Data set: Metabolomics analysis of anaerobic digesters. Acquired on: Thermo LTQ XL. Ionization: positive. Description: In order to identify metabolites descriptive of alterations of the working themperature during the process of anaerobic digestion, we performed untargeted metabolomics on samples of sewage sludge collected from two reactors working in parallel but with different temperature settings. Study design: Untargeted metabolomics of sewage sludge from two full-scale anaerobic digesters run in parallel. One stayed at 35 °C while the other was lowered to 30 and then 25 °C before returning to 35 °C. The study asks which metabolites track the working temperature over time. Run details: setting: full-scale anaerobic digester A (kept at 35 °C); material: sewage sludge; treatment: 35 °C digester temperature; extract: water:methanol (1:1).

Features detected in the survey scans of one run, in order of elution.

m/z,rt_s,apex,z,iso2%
164.106,388,2.0e4,-,-
266.053,388,1.7e4,-,-
302.305,388,1.6e4,-,-
413.287,388,1.5e4,-,-
378.321,388,1.4e4,-,-
326.067,388,1.2e4,-,-
88.075,388,2.9e5,-,-
453.209,388,1.9e4,-,-
318.300,388,1.8e4,-,-
158.153,388,8.7e3,-,-
152.056,389,3.6e5,-,-
79.989,389,3.3e5,-,-
69.044,390,1.4e5,-,-
165.109,390,6.3e4,-,-
104.992,390,3.5e4,-,-
124.086,390,2.3e4,-,-
339.141,390,2.1e4,-,-
385.235,390,8.4e3,-,-
88.075,391,3.0e5,-,-
130.159,391,1.6e5,-,-
120.966,391,1.9e4,-,-
114.091,391,1.8e4,-,-
430.264,392,3.5e4,-,-
448.274,392,3.3e4,-,-
424.363,392,8.2e3,-,-
437.236,393,1.2e4,-,-
165.109,395,6.2e4,-,-
229.101,396,2.8e4,-,-
364.305,396,1.4e4,-,-
164.114,398,1.8e4,-,-
286.150,398,1.4e4,-,-
369.261,398,1.1e4,-,-
455.188,399,1.2e5,1,-
469.204,399,1.1e4,-,-
495.193,399,1.0e4,-,-
164.117,399,9.7e3,-,-
326.067,399,9.2e3,-,-
668.470,399,8.1e3,-,-
254.175,400,2.9e4,-,-
471.183,400,2.0e4,-,-
331.008,400,1.8e4,-,-
431.267,400,1.1e4,-,-
379.147,400,9.2e3,-,-
81.044,400,8.5e3,-,-
74.096,402,1.0e5,-,-
113.071,402,1.2e4,-,-
451.193,402,1.1e4,-,-
83.060,403,8.9e3,-,-
475.313,404,2.2e4,-,-
453.332,404,1.8e4,-,-
475.339,404,1.5e4,-,-
453.356,404,1.5e4,-,-
459.350,404,8.3e3,-,-
60.044,405,2.6e5,-,-
475.308,405,1.6e4,-,-
286.122,405,1.3e4,-,-
493.296,405,1.3e4,-,-
286.107,405,1.3e4,-,-
455.350,406,3.4e4,-,-
190.012,406,1.5e4,-,-
268.103,407,2.0e5,1,-
306.059,407,3.2e4,-,-
331.008,407,1.4e4,-,-
495.219,407,1.2e4,-,-
497.256,407,9.1e3,-,-
491.298,408,2.7e5,1,6
114.091,408,2.0e4,-,-
153.059,408,1.4e4,-,-
347.167,408,1.0e4,-,-
476.305,409,1.5e5,1,-
511.395,409,9.3e4,1,-
165.109,409,6.4e4,-,-
408.331,409,1.5e4,-,-
342.212,410,9.8e4,1,-
360.222,410,6.4e4,1,-
381.152,410,2.7e4,-,-
290.086,410,1.0e4,-,-
585.288,410,8.6e3,-,-
88.075,411,2.2e5,-,-
406.202,411,1.7e5,-,-
497.234,411,3.9e4,1,-
474.290,411,3.7e4,1,-
164.106,411,1.9e4,-,-
481.261,411,1.6e4,-,-
326.378,411,1.3e4,-,-
181.028,411,1.2e4,-,-
526.431,411,1.1e4,-,-
287.116,412,9.9e4,-,-
363.141,412,2.9e4,-,-
365.178,412,2.2e4,-,-
83.060,412,1.7e4,-,-
207.159,412,1.4e4,-,-
302.269,412,1.2e4,-,-
487.177,413,1.3e4,-,-
286.107,413,1.3e4,-,-
243.182,413,8.8e3,-,-
244.092,414,1.4e5,-,-
529.197,415,1.1e4,-,-
114.091,416,2.2e4,-,-
164.107,416,3.6e4,-,-
245.096,416,1.1e4,-,-
111.066,417,2.6e4,-,-
164.116,417,1.5e4,-,-
326.067,417,1.3e4,-,-
165.109,418,9.5e4,-,-
407.205,418,4.6e4,1,-
274.265,418,2.4e4,-,-
304.299,418,1.8e4,-,-
274.238,418,1.6e4,-,-
540.391,418,1.5e4,-,-
519.319,418,1.0e4,-,-
452.357,418,8.8e3,-,-
158.153,418,8.2e3,-,-
358.342,419,2.9e4,-,-
513.229,419,1.2e4,-,-
300.289,420,2.1e5,1,-
60.064,422,9.7e3,-,-
497.255,422,9.3e3,-,-
216.159,422,8.3e3,-,-
286.273,423,1.2e5,1,-
165.109,423,1.1e5,1,-
759.552,423,1.6e4,-,-
730.530,423,1.3e4,2,-
701.512,423,1.1e4,-,-
272.258,424,2.9e5,1,19
614.447,424,5.4e4,2,-
643.468,424,4.1e4,2,-
672.489,424,3.9e4,2,-
701.506,424,1.3e4,-,-
177.032,424,1.0e4,-,-
330.311,425,5.1e4,1,-
525.287,425,1.7e4,-,-
325.073,425,1.5e4,-,-
557.256,425,1.1e4,-,-
520.331,425,1.3e5,1,-
585.425,425,6.4e4,2,-
556.404,425,6.2e4,2,-
356.352,425,1.9e4,-,-
328.321,425,1.7e4,-,-
164.116,425,1.4e4,-,-
537.330,425,1.2e4,-,-
537.848,425,1.1e4,-,-
316.295,426,6.5e4,-,-
164.106,426,4.4e4,-,-
212.118,426,1.3e4,-,-
242.284,427,3.5e5,1,-
274.279,427,4.1e4,-,-
274.282,427,3.4e4,-,-
518.316,427,2.5e4,-,-
498.864,427,2.1e4,-,-
286.106,427,1.8e4,-,-
500.840,427,1.3e4,-,-
566.870,427,1.1e4,-,-
274.405,427,1.0e4,-,-
541.261,428,3.1e4,-,-
285.102,428,1.4e4,-,-
105.042,428,8.6e3,-,-
527.383,429,6.4e4,2,-
358.368,429,3.6e4,-,-
557.407,429,2.4e4,-,-
317.299,429,1.1e4,-,-
164.106,430,4.3e4,-,-
322.055,430,3.2e4,-,-
313.154,430,1.5e4,-,-
368.425,430,1.5e4,-,-
343.295,430,9.5e3,-,-
212.086,430,9.1e3,-,-
284.098,431,1.0e5,-,-
498.362,431,3.4e4,1,-
330.336,431,3.1e4,-,-
636.461,431,1.9e4,-,-
539.245,431,1.1e4,-,-
242.087,431,1.0e4,-,-
136.940,431,9.8e3,-,-
246.242,432,3.3e4,-,-
262.201,432,1.2e4,-,-
607.438,432,8.8e3,-,-
318.300,433,1.5e5,1,-
123.091,433,9.7e4,-,-
118.086,433,4.2e4,-,-
562.342,433,2.8e4,-,-
390.357,433,2.7e4,-,-
370.331,433,2.3e4,-,-
176.139,433,2.1e4,-,-
549.397,433,1.9e4,2,-
247.209,433,1.9e4,-,-
578.418,433,1.7e4,2,-
609.175,433,1.4e4,-,-
260.221,433,1.4e4,-,-
124.086,433,1.3e4,-,-
747.528,433,1.1e4,-,-
164.098,433,9.5e3,-,-
359.371,433,9.1e3,-,-
225.134,433,8.7e3,-,-
520.375,433,2.2e4,-,-
170.128,433,9.2e3,-,-
302.305,434,4.9e4,1,-
246.206,435,1.5e5,-,-
344.167,435,4.8e4,-,-
536.326,435,4.1e4,-,-
372.346,435,2.1e4,-,-
688.483,435,2.0e4,-,-
746.526,435,1.6e4,-,-
491.356,435,1.4e4,-,-
112.895,435,1.1e4,-,-
429.318,435,1.1e4,-,-
362.326,435,1.0e4,-,-
458.347,435,9.7e3,-,-
146.980,435,8.5e3,-,-
288.117,436,1.7e4,-,-
624.442,436,1.1e4,-,-
520.878,436,9.8e3,-,-
346.306,436,9.3e3,-,-
309.098,436,9.3e3,-,-
391.360,436,8.3e3,-,-
288.253,438,1.1e5,1,-
146.094,438,1.8e4,-,-
289.112,438,1.1e4,-,-
393.246,438,9.4e3,-,-
689.487,438,8.4e3,-,-
564.357,439,9.5e4,1,-
244.263,439,3.1e4,-,-
630.442,439,2.3e4,-,-
344.316,439,1.6e4,-,-
635.397,439,1.1e4,-,-
286.128,439,8.2e3,-,-
60.044,440,3.0e5,-,-
218.211,441,4.0e4,-,-
577.354,441,2.0e4,-,-
320.294,441,1.2e4,-,-
542.388,442,1.2e4,-,-
391.284,442,9.7e3,-,-
95.024,442,9.6e3,-,-
585.286,442,3.5e4,1,-
513.369,442,9.9e3,-,-
286.108,443,3.2e4,-,-
572.399,443,2.1e4,1,-
228.268,443,1.4e4,-,-
146.980,443,1.2e4,-,-
631.445,443,1.0e4,-,-
553.209,443,9.0e3,-,-
200.237,444,4.6e4,-,-
278.211,444,2.1e4,-,-
325.072,444,1.8e4,-,-
588.408,444,1.5e4,-,-
214.253,444,1.5e4,-,-
158.153,444,1.3e4,-,-
458.347,444,1.0e4,-,-
286.097,444,9.7e3,-,-
269.100,444,9.2e3,-,-
286.106,445,1.7e4,-,-
519.312,445,1.3e4,-,-
566.426,445,9.2e3,-,-
334.295,446,4.7e4,-,-
359.239,446,3.0e4,-,-
186.221,446,1.8e4,-,-
326.066,446,1.5e4,-,-
398.274,446,1.1e4,-,-
120.966,446,1.0e4,-,-
580.352,447,4.0e4,-,-
514.356,447,2.0e4,-,-
601.282,447,1.8e4,-,-
359.212,447,1.4e4,-,-
286.122,448,1.8e4,-,-
456.315,449,2.0e4,-,-
461.271,449,1.4e4,-,-
378.239,449,9.5e3,-,-
571.219,449,9.1e3,-,-
321.152,450,4.1e4,-,-
403.229,450,3.2e4,-,-
268.096,450,2.5e4,-,-
316.196,450,2.3e4,-,-
258.278,450,1.4e4,-,-
263.149,450,1.2e4,-,-
370.294,450,8.9e3,-,-
337.125,450,2.1e4,-,-
613.339,450,2.1e4,-,-
501.785,450,1.6e4,-,-
130.159,451,3.3e5,-,-
629.313,452,3.9e4,-,-
289.112,452,1.0e4,-,-
608.383,453,8.6e4,1,-
164.107,453,6.2e4,-,-
325.072,453,1.6e4,-,-
59.060,453,1.3e4,-,-
164.079,453,1.1e4,-,-
286.120,454,3.4e4,-,-
359.724,454,1.7e4,-,-
645.309,454,1.4e4,-,-
164.171,454,1.3e4,-,-
258.279,454,1.2e4,-,-
123.091,455,1.3e5,-,-
303.141,455,2.3e4,-,-
288.117,455,2.2e4,-,-
334.274,455,1.2e4,-,-
289.113,455,1.1e4,-,-
345.188,456,4.6e4,-,-
60.063,456,1.3e4,-,-
606.368,457,2.6e4,-,-
164.140,457,1.1e4,-,-
625.383,457,1.0e4,-,-
136.940,457,9.2e3,-,-
279.170,457,5.6e4,1,-
390.357,457,2.2e4,-,-
155.154,457,1.9e4,-,-
340.238,457,1.3e4,-,-
60.044,458,3.6e5,-,-
164.106,458,4.8e4,-,-
320.118,458,1.6e4,-,-
329.149,458,1.0e4,-,-
737.565,459,1.4e5,-,-
359.221,459,4.1e4,-,-
754.439,459,2.8e4,-,-
704.501,459,2.3e4,-,-
358.728,459,1.2e4,-,-
165.115,459,1.1e4,-,-
298.186,460,1.2e5,-,-
287.146,460,2.7e4,-,-
359.219,460,2.2e4,-,-
66.150,460,1.6e4,-,-
260.222,460,1.4e4,-,-
699.489,461,2.9e4,-,-
717.467,462,3.7e5,-,-
340.259,462,2.4e5,2,-
319.115,462,9.2e4,-,-
698.485,462,5.6e4,2,-
358.270,462,1.9e4,-,-
389.214,462,1.7e4,-,-
657.366,462,1.2e4,-,-
194.716,462,1.2e4,-,-
299.189,463,2.6e4,-,-
326.067,463,1.7e4,-,-
237.944,463,1.5e4,-,-
361.229,464,1.0e5,2,-
652.411,464,9.0e4,1,-
360.737,464,5.2e4,-,-
673.341,464,3.1e4,-,-
780.455,464,1.6e4,-,-
718.471,464,1.2e5,-,-
738.569,464,6.5e4,-,-
753.435,464,5.7e4,-,-
717.367,464,2.7e4,-,-
359.240,465,6.8e4,-,-
268.103,465,3.0e4,-,-
624.379,465,2.9e4,-,-
250.180,465,2.3e4,-,-
719.462,465,2.1e4,-,-
321.113,465,1.3e4,-,-
268.097,466,4.0e4,1,-
359.252,466,1.6e4,-,-
359.727,467,6.2e4,-,-
701.392,467,1.6e4,-,-
264.195,467,1.2e4,-,-
204.141,468,1.4e4,-,-
359.221,469,3.1e4,-,-
104.992,469,1.3e4,-,-
202.179,470,1.5e4,-,-
286.128,470,1.2e4,-,-
164.103,471,3.0e4,-,-
755.432,471,2.0e4,-,-
101.071,471,1.5e4,-,-
197.164,471,1.3e4,-,-
289.108,471,8.3e3,-,-
696.437,472,6.5e4,1,-
155.154,472,3.0e4,-,-
286.105,472,2.6e4,-,-
501.785,472,2.5e4,2,-
650.396,472,1.6e4,-,-
81.987,472,1.5e4,-,-
318.181,472,1.4e4,-,-
414.320,472,1.2e4,-,-
288.252,472,1.3e4,-,-
146.980,472,1.0e4,-,-
359.222,473,2.8e4,-,-
380.254,473,2.6e4,-,-
331.172,473,2.5e4,-,-
286.123,473,2.4e4,-,-
262.201,473,1.6e4,-,-
212.086,473,1.4e4,-,-
306.264,473,1.0e4,-,-
166.112,474,1.7e4,-,-
289.096,474,1.3e4,-,-
309.097,474,1.3e4,-,-
289.113,474,1.2e4,-,-
60.044,475,3.5e5,-,-
64.015,475,2.1e5,-,-
74.096,475,1.7e5,-,-
88.075,475,1.1e5,-,-
178.125,475,2.7e4,-,-
689.335,475,1.2e4,-,-
745.419,475,8.8e3,-,-
274.237,475,8.3e3,-,-
246.206,476,1.7e5,1,-
389.713,476,2.1e4,-,-
668.406,476,2.1e4,-,-
761.393,476,1.9e4,-,-
302.268,476,1.5e4,-,-
362.210,476,9.5e3,-,-
122.096,476,8.6e3,-,-
379.249,477,6.0e4,-,-
